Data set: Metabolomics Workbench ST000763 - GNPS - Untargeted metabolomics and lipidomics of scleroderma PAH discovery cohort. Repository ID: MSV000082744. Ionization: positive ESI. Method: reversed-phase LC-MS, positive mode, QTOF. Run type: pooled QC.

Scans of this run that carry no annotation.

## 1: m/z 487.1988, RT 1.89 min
{"peaks": [[219.0531, 11], [353.1316, 11], [371.1330, 1], [434.3752, 2], [443.3533, 1], [485.6630, 3], [487.2036, 100]]}

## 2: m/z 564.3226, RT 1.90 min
{"peaks": [[74.0963, 2], [100.1132, 14], [119.0880, 4], [133.0652, 3], [197.0751, 2], [216.1773, 2], [220.1246, 9], [223.1488, 6], [225.0623, 3], [235.1474, 49], [237.1635, 9], [281.1129, 4], [299.1180, 2], [313.1324, 7], [331.1475, 24], [331.1722, 2], [339.2444, 2], [340.2513, 4], [435.1674, 6], [465.2159, 13], [504.2606, 3], [547.2765, 7], [564.3227, 100]]}

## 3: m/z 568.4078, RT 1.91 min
{"peaks": [[184.0736, 12], [492.3449, 7], [510.3540, 100], [568.4062, 12]]}

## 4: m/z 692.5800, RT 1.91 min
{"peaks": [[83.0873, 1], [100.1131, 14], [184.0748, 3], [279.2282, 1], [504.3400, 1], [510.3549, 1], [527.3008, 1], [529.2154, 1], [532.3252, 3], [534.2975, 1], [557.4502, 1], [560.1278, 1], [575.4697, 2], [593.4870, 1], [630.3046, 2], [631.3330, 1], [632.1525, 1], [632.3074, 1], [632.3312, 1], [632.4272, 4], [634.3915, 1], [634.4198, 4], [649.4554, 1], [674.4304, 1], [692.5804, 100]]}

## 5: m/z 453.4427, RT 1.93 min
{"peaks": [[59.0688, 8], [62.9834, 2], [83.0870, 7], [89.0610, 5], [100.1128, 52], [101.1174, 2], [133.0776, 6], [195.1127, 3], [239.1509, 19], [240.1582, 4], [336.3250, 15], [354.1851, 7], [354.3290, 13], [370.1932, 2], [390.3452, 5], [393.1877, 31], [400.3342, 2], [417.3622, 2], [435.3517, 23], [436.3650, 8], [453.4396, 100]]}

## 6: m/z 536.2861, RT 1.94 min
{"peaks": [[183.0401, 10], [229.0032, 25], [281.0520, 5], [379.1162, 7], [435.1694, 100], [476.2340, 4], [491.2271, 24], [536.2852, 16]]}

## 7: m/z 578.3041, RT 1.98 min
{"peaks": [[88.1142, 15], [89.1169, 3], [119.0852, 25], [120.0892, 13], [133.0646, 6], [184.0741, 4], [229.0030, 6], [263.1316, 5], [264.1288, 11], [265.1302, 5], [309.1347, 3], [398.2013, 5], [399.2063, 5], [413.1860, 4], [434.1480, 3], [435.1709, 22], [479.1949, 5], [520.3303, 4], [532.2728, 9], [533.2785, 100], [548.3013, 6]]}

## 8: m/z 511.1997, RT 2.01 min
{"peaks": [[86.0965, 4], [104.1079, 18], [105.1117, 4], [124.9991, 8], [184.0731, 100], [185.0764, 22], [258.1074, 3], [328.2936, 5], [434.2723, 3], [455.1359, 30], [492.3440, 10], [493.3467, 44], [511.1969, 62]]}

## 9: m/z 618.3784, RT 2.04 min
{"peaks": [[88.0770, 21], [88.1138, 100], [119.0864, 27], [133.0654, 7], [263.1283, 13], [307.1175, 5], [397.2002, 16], [411.1799, 7], [531.2736, 98]]}

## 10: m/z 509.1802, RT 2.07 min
{"peaks": [[104.1075, 1], [131.0860, 1], [141.0683, 2], [147.0196, 1], [147.1161, 2], [159.0789, 4], [184.0728, 2], [193.0405, 2], [205.0382, 1], [215.1425, 2], [223.0509, 17], [271.2014, 1], [279.1063, 3], [297.1234, 1], [303.0156, 1], [321.0273, 6], [323.0356, 1], [324.0446, 2], [335.1775, 4], [378.0901, 2], [379.0985, 4], [380.1035, 7], [397.0500, 3], [397.0666, 4], [435.1574, 2], [436.1525, 3], [436.1747, 2], [449.2125, 1], [453.1234, 30], [492.2092, 1], [492.2301, 7], [509.1853, 100]]}

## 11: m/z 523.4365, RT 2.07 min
{"peaks": [[59.0621, 6], [86.0959, 2], [87.0440, 2], [102.1265, 5], [104.1086, 13], [105.1072, 2], [124.9933, 2], [163.1450, 2], [166.0616, 2], [184.0734, 46], [185.0757, 20], [214.0581, 2], [263.2328, 7], [394.0809, 4], [394.0951, 4], [450.1436, 6], [450.1634, 5], [450.2093, 5], [467.1847, 5], [469.4140, 10], [505.3469, 38], [505.4289, 24], [506.2661, 37], [521.6791, 3], [523.4429, 100]]}

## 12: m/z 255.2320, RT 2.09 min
{"peaks": [[55.0567, 15], [81.0724, 7], [83.0867, 7], [84.0822, 9], [97.0698, 5], [101.1203, 10], [112.0406, 5], [125.0936, 14], [139.1085, 12], [142.0849, 3], [143.1113, 3], [149.1310, 12], [153.1330, 3], [154.0838, 19], [163.1457, 19], [213.1215, 7], [219.2103, 28], [237.2225, 58], [255.2313, 100]]}

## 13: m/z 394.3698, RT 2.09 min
{"peaks": [[89.0608, 17], [133.0860, 19], [151.0969, 4], [177.1123, 7], [195.1230, 100], [377.3267, 62]]}

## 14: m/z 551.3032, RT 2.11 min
{"peaks": [[119.0855, 16], [120.0892, 12], [121.0918, 4], [265.1361, 4], [295.1924, 6], [309.1204, 3], [378.0948, 4], [379.0961, 4], [399.2097, 4], [400.2106, 3], [413.1802, 3], [491.2215, 6], [534.2828, 100], [551.3112, 21]]}

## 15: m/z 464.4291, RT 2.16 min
{"peaks": [[88.1140, 29], [171.1386, 100], [223.1714, 4], [287.1970, 4], [292.2988, 71], [303.1847, 4], [303.2321, 3], [310.3098, 51], [343.0155, 3], [383.3279, 8], [390.2757, 9], [401.3360, 7], [411.3197, 11], [429.3334, 20], [431.0792, 5], [446.2996, 45], [447.1153, 5], [447.2311, 4], [447.3420, 22], [464.4239, 46]]}

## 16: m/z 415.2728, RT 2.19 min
{"peaks": [[295.1938, 100], [355.2143, 22]]}

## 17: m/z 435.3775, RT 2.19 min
{"peaks": [[59.0635, 26], [84.0806, 1], [100.1091, 1], [117.0081, 4], [147.0148, 3], [165.0274, 3], [183.0376, 7], [183.0513, 2], [229.0013, 28], [247.2417, 1], [295.1916, 2], [352.1890, 4], [352.2048, 4], [377.1790, 4], [377.1879, 1], [377.2064, 4], [379.1046, 4], [417.3376, 7], [435.3795, 100]]}

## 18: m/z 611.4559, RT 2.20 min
{"peaks": [[295.1945, 99], [313.2039, 4], [355.2202, 5], [551.4343, 100], [553.2599, 6], [558.4617, 5], [576.4719, 10], [594.4804, 6]]}

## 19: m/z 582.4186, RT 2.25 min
{"peaks": [[184.0735, 17], [506.3568, 7], [524.3712, 100]]}

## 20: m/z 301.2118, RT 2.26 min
{"peaks": [[62.0609, 1], [100.1149, 1], [132.9336, 4], [180.9790, 19], [183.1192, 2], [188.9931, 2], [218.1297, 1], [241.0360, 4], [241.0437, 2], [256.2664, 2], [283.1672, 1], [301.2123, 100]]}

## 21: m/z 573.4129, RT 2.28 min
{"peaks": [[104.1056, 3], [232.2067, 4], [453.1827, 100], [487.2879, 4], [513.2419, 14], [513.3270, 27], [554.3229, 4], [555.3339, 9], [555.4183, 7], [555.4440, 8], [573.4153, 24]]}

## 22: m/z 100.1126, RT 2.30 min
{"peaks": [[53.0415, 3], [55.0582, 100], [83.0883, 69], [100.1152, 64]]}

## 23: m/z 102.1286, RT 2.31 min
{"peaks": [[58.0681, 8], [60.0476, 71], [60.0829, 15], [74.0980, 5], [102.1282, 100]]}

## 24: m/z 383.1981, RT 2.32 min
{"peaks": [[55.0563, 1], [77.0392, 1], [83.0520, 5], [119.0870, 12], [147.0816, 4], [147.1211, 2], [157.0971, 2], [159.0145, 1], [159.0273, 1], [195.0430, 1], [211.0495, 8], [267.1082, 1], [283.1453, 3], [301.2090, 2], [322.2218, 1], [322.9887, 3], [323.1782, 6], [323.2189, 1], [323.2348, 2], [327.1391, 6], [341.1724, 1], [353.1969, 1], [383.1982, 100]]}

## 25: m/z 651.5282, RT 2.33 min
{"peaks": [[59.0623, 7], [184.0727, 100], [185.0768, 21], [562.3096, 4], [649.3410, 4], [651.5255, 62]]}

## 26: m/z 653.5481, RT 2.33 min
{"peaks": [[59.0634, 11], [123.0915, 1], [184.0732, 1], [185.0794, 1], [524.3729, 1], [525.3622, 1], [563.3165, 1], [600.4891, 1], [636.2823, 2], [653.5420, 100]]}

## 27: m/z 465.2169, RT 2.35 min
{"peaks": [[119.0869, 10], [197.0681, 9], [220.1262, 54], [223.1470, 24], [225.0703, 5], [235.1478, 100], [236.1531, 6], [237.1633, 21], [281.1049, 12], [281.1257, 3], [299.1230, 6], [331.1479, 77], [361.2122, 8], [405.2154, 10], [465.2175, 36]]}

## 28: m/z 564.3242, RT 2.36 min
{"peaks": [[100.1134, 3], [104.1088, 2], [205.0998, 1], [216.1763, 1], [220.1258, 6], [223.1475, 5], [225.0701, 3], [235.1489, 30], [237.1632, 7], [251.1434, 3], [299.1238, 1], [313.1354, 3], [331.1469, 33], [423.2918, 1], [465.2160, 7], [505.2488, 6], [523.1991, 8], [529.4237, 4], [547.3167, 1], [564.3239, 100]]}

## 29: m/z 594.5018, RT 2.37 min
{"peaks": [[100.1141, 10], [279.2337, 9], [449.3605, 6], [463.3742, 5], [523.4487, 4], [541.4631, 16], [558.4631, 5], [559.4709, 100], [576.4749, 14], [577.4791, 39]]}

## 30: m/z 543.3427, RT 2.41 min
{"peaks": [[86.0987, 1], [104.1076, 7], [162.9470, 2], [184.0732, 1], [218.9749, 1], [240.1000, 2], [316.9505, 1], [321.2441, 1], [323.2216, 1], [329.2109, 1], [341.3048, 3], [346.0049, 1], [373.1968, 1], [447.2254, 1], [447.2868, 2], [459.2148, 4], [483.2003, 1], [483.2718, 1], [484.2476, 1], [503.2408, 1], [504.8002, 1], [506.2885, 2], [506.3624, 13], [513.8068, 5], [543.3434, 100]]}

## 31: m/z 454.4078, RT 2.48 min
{"peaks": [[85.0301, 5], [89.0612, 32], [90.0627, 5], [100.1091, 4], [133.0854, 38], [134.0893, 9], [134.0975, 3], [135.0922, 11], [152.0991, 3], [177.1194, 7], [179.1205, 7], [196.1255, 5], [239.1470, 58], [240.1528, 91], [241.1523, 99], [293.2351, 6], [336.1815, 5], [391.3489, 15], [394.1370, 5], [395.3190, 8], [413.2635, 9], [419.3470, 17], [437.2426, 4], [437.3282, 4], [437.3701, 100]]}

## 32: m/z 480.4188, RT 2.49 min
{"peaks": [[83.0874, 2], [89.0599, 1], [100.1154, 1], [127.0755, 1], [133.0826, 1], [165.0958, 2], [177.1232, 1], [223.0548, 1], [239.1497, 14], [281.0452, 3], [355.0689, 1], [417.3723, 1], [417.3872, 1], [420.1913, 4], [427.3578, 8], [435.3673, 5], [435.3862, 2], [445.3567, 4], [445.3808, 2], [463.3792, 6], [480.4249, 100]]}

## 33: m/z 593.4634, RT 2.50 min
{"peaks": [[184.0749, 7], [259.2030, 4], [266.2145, 8], [279.2256, 6], [280.2330, 9], [292.2402, 6], [323.2266, 5], [339.2407, 11], [389.3456, 5], [390.3271, 4], [390.3462, 10], [404.3642, 14], [444.3365, 7], [461.3646, 11], [461.3960, 6], [462.3601, 13], [473.3512, 7], [522.4288, 11], [522.4540, 3], [533.3590, 6], [539.4424, 3], [540.4503, 19], [557.4581, 25], [558.4586, 100], [575.4380, 3], [575.4634, 43], [575.4946, 4], [576.4700, 79]]}

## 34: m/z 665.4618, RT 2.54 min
{"peaks": [[83.0859, 1], [100.1129, 30], [317.1448, 1], [322.2069, 1], [345.3094, 1], [446.1621, 5], [447.1459, 2], [553.2399, 1], [553.2647, 2], [555.2555, 7], [605.2353, 2], [637.3021, 4], [638.3013, 5], [648.4215, 1], [654.3373, 1], [655.3286, 1], [659.2999, 1], [665.4595, 100]]}

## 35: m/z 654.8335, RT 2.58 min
{"peaks": [[337.0246, 6], [393.0860, 5], [469.1171, 3], [525.1793, 16], [581.2414, 54], [582.2456, 13], [637.3036, 100], [638.3091, 42]]}

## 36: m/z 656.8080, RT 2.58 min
{"peaks": [[525.1819, 8], [526.1832, 4], [527.1849, 10], [581.2426, 26], [582.2469, 9], [583.2481, 37], [637.3022, 81], [638.3066, 5], [639.3083, 100], [640.3165, 9], [654.3312, 11], [656.8085, 22]]}

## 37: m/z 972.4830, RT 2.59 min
{"peaks": [[581.2405, 15], [637.3026, 100], [638.3099, 6], [654.3306, 32], [972.4766, 23]]}

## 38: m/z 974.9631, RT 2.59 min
{"peaks": [[581.2424, 13], [637.3036, 100], [638.3087, 12], [639.3081, 8], [640.3126, 4], [654.3300, 18], [659.2856, 71], [966.4464, 4], [974.9567, 69]]}

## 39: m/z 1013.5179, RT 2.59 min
{"peaks": [[100.1138, 3], [581.2390, 12], [637.3033, 100], [638.3096, 3], [654.3324, 19], [736.4094, 90], [737.4200, 4], [974.9253, 8], [1013.5145, 31]]}

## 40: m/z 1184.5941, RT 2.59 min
{"peaks": [[397.2007, 6], [531.2734, 100], [548.3007, 13], [637.3041, 6], [1184.5948, 39]]}
